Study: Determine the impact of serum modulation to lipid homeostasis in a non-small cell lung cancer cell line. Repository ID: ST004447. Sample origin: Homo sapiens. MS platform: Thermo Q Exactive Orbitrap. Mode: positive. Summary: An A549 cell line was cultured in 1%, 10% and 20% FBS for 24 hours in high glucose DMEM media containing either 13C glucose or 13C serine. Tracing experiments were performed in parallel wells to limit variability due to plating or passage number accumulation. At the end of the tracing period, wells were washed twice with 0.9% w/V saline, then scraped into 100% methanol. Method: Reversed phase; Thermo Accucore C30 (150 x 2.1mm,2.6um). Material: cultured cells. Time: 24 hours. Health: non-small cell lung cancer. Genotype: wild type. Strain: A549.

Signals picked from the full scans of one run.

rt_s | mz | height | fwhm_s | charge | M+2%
931 | 791.307 | 2.0e5 | 6 | 1 | 28
933 | 661.526 | 1.1e5 | 9 | - | -
937 | 649.401 | 2.5e5 | 6 | 1 | -
937 | 666.427 | 2.5e5 | 6 | 1 | -
938 | 791.629 | 1.2e5 | 9 | 1 | 92
938 | 789.624 | 9.7e4 | 9 | 1 | -
939 | 779.589 | 2.2e5 | 9 | 1 | 28
939 | 776.579 | 1.1e5 | 9 | 1 | 40
940 | 463.377 | 1.0e5 | 8 | - | -
941 | 696.474 | 9.3e5 | 11 | 1 | 11
941 | 739.505 | 1.1e5 | 6 | 1 | -
942 | 791.307 | 3.0e5 | 6 | 1 | -
943 | 774.280 | 1.3e5 | 6 | 1 | -
944 | 283.069 | 2.5e5 | 228 | - | -
945 | 876.289 | 1.3e5 | 8 | - | -
945 | 758.285 | 1.1e5 | 6 | - | -
946 | 686.182 | 5.6e5 | 25 | 1 | -
946 | 793.323 | 1.2e5 | 6 | 1 | -
946 | 886.559 | 1.8e5 | 8 | 1 | -
947 | 701.429 | 2.6e5 | 11 | 1 | -
947 | 724.505 | 2.0e5 | 12 | 1 | -
947 | 661.437 | 1.0e5 | 5 | - | -
947 | 874.274 | 2.3e5 | 8 | 1 | -
947 | 854.247 | 1.7e5 | 12 | 1 | -
947 | 892.579 | 9.8e4 | 7 | - | -
948 | 688.179 | 2.1e5 | 21 | 1 | 17
948 | 626.215 | 1.8e5 | 19 | 1 | -
948 | 891.301 | 1.1e5 | 6 | - | -
949 | 447.346 | 1.3e5 | 56 | - | -
950 | 666.427 | 9.8e4 | 8 | 1 | -
950 | 649.401 | 3.6e5 | 7 | 1 | -
953 | 477.466 | 1.3e5 | 8 | 1 | -
957 | 479.482 | 4.7e5 | 8 | 1 | -
957 | 496.508 | 4.6e5 | 6 | 1 | -
957 | 501.463 | 1.2e5 | 8 | - | -
957 | 636.496 | 1.1e5 | 12 | - | -
958 | 688.548 | 3.2e5 | 11 | - | -
958 | 774.280 | 2.1e5 | 6 | 1 | -
958 | 823.296 | 2.0e5 | 11 | 1 | -
958 | 686.542 | 1.7e5 | 11 | - | -
958 | 791.307 | 4.5e5 | 5 | 1 | -
959 | 690.555 | 4.4e5 | 10 | 1 | -
959 | 702.504 | 2.8e5 | 13 | 1 | 21
959 | 697.578 | 1.4e5 | 12 | - | -
959 | 750.564 | 1.3e5 | 14 | - | -
959 | 687.544 | 1.3e5 | 12 | - | -
960 | 692.562 | 5.2e5 | 10 | 1 | 75
960 | 683.532 | 4.9e5 | 10 | 1 | 21
960 | 689.552 | 1.9e5 | 10 | - | -
960 | 647.421 | 4.5e5 | 6 | 1 | 10
960 | 717.554 | 2.3e5 | 9 | 1 | -
961 | 696.575 | 1.8e5 | 10 | - | -
961 | 758.285 | 1.1e5 | 6 | - | -
962 | 793.323 | 1.0e5 | 5 | - | -
964 | 566.552 | 2.1e5 | 9 | 1 | -
964 | 662.511 | 1.7e5 | 21 | - | -
964 | 566.456 | 1.1e5 | 14 | - | -
964 | 549.524 | 1.2e5 | 11 | 1 | -
964 | 509.492 | 1.1e5 | 8 | - | -
965 | 531.474 | 2.1e5 | 7 | 1 | -
966 | 526.519 | 2.9e5 | 7 | 1 | -
966 | 783.550 | 1.7e5 | 15 | 1 | -
966 | 720.584 | 1.6e5 | 11 | - | -
966 | 722.591 | 1.0e5 | 13 | 1 | -
967 | 728.520 | 2.8e5 | 25 | - | -
968 | 780.538 | 3.0e5 | 11 | - | -
968 | 718.578 | 1.5e5 | 11 | 1 | -
968 | 716.571 | 1.3e5 | 9 | 1 | -
971 | 469.365 | 9.1e5 | 6 | 1 | 5
971 | 806.554 | 1.8e5 | 27 | - | -
973 | 340.357 | 3.0e5 | 7 | 1 | -
973 | 781.547 | 2.9e5 | 22 | 1 | -
973 | 795.591 | 1.1e5 | 23 | - | -
973 | 596.560 | 1.1e5 | 11 | 1 | -
974 | 792.583 | 1.1e5 | 12 | - | -
974 | 843.514 | 2.1e5 | 8 | 1 | 26
974 | 849.534 | 1.2e5 | 7 | - | -
975 | 838.559 | 8.4e5 | 8 | 1 | 19
975 | 685.576 | 6.0e5 | 9 | 1 | 91
975 | 683.569 | 4.5e5 | 9 | 1 | -
975 | 689.589 | 3.6e5 | 8 | 1 | -
975 | 789.574 | 1.9e5 | 14 | 1 | 93
976 | 774.280 | 6.5e5 | 6 | 1 | -
976 | 697.525 | 5.2e5 | 9 | 1 | 13
976 | 776.296 | 4.5e5 | 5 | 1 | -
976 | 844.578 | 3.9e5 | 8 | 1 | 28
976 | 796.262 | 3.0e5 | 6 | 1 | -
976 | 681.563 | 2.7e5 | 9 | 1 | -
976 | 758.285 | 2.5e5 | 5 | 1 | -
976 | 385.273 | 1.5e5 | 6 | - | -
976 | 339.289 | 1.2e5 | 10 | - | -
976 | 679.556 | 1.6e5 | 8 | 1 | -
976 | 819.338 | 1.0e5 | 5 | - | -
977 | 798.278 | 2.0e5 | 6 | 1 | -
977 | 691.596 | 1.3e5 | 8 | - | -
977 | 793.586 | 1.8e5 | 19 | - | -
978 | 731.532 | 2.8e5 | 20 | - | -
978 | 788.572 | 1.2e5 | 22 | - | -
978 | 778.537 | 2.1e5 | 15 | 1 | -
978 | 729.524 | 1.3e5 | 20 | - | -
